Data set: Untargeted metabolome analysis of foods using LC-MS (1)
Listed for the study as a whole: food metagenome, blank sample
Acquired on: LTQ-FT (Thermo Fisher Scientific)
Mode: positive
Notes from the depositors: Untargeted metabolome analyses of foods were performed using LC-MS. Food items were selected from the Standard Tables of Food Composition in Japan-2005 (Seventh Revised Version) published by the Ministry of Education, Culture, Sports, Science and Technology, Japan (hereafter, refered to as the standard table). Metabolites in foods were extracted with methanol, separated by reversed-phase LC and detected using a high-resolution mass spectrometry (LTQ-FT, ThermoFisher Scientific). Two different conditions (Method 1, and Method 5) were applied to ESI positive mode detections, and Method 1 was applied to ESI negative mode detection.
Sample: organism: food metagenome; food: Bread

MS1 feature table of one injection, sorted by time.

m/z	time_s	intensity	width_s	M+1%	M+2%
636.270	1193	2.1e4	20	-	-
578.204	1193	2.0e4	11	-	-
522.379	1193	1.8e4	20	-	-
349.008	1193	1.7e4	13	-	-
330.997	1193	1.6e4	13	-	-
380.039	1193	1.5e4	22	-	-
407.997	1193	1.5e4	17	-	-
372.023	1193	1.2e4	17	-	-
967.423	1193	1.1e4	18	-	-
394.042	1193	1.0e4	29	-	-
514.060	1193	1.0e4	14	-	-
612.175	1193	1.0e4	35	-	-
594.220	1193	8.3e3	20	-	-
635.177	1197	6.7e4	23	-	-
474.217	1197	3.7e4	26	-	-
297.039	1197	2.5e4	22	-	-
515.068	1197	1.1e4	26	-	-
830.283	1197	9.2e3	106	-	-
329.083	1200	6.4e4	35	14	-
255.006	1200	1.1e4	28	-	-
671.198	1204	6.0e4	27	26	-
441.081	1204	2.4e4	38	-	-
229.081	1204	1.3e4	20	-	-
581.206	1207	1.7e4	13	-	-
275.109	1207	1.2e4	20	-	-
307.102	1210	1.1e4	19	-	-
365.104	1217	7.8e4	110	-	-
487.165	1220	2.2e4	30	-	-
527.157	1223	4.2e4	113	-	-
145.049	1223	1.3e4	24	-	-
851.262	1223	1.1e4	60	-	-
689.209	1226	2.9e4	98	29	-
428.140	1226	1.4e4	33	-	-
292.201	1226	1.3e4	23	-	-
280.060	1229	1.3e4	37	-	-
685.242	1229	1.2e4	88	-	-
381.078	1229	8.9e3	107	-	-
869.271	1231	1.9e4	77	42	-
846.303	1231	1.1e4	63	70	-
360.149	1234	9.0e4	74	13	-
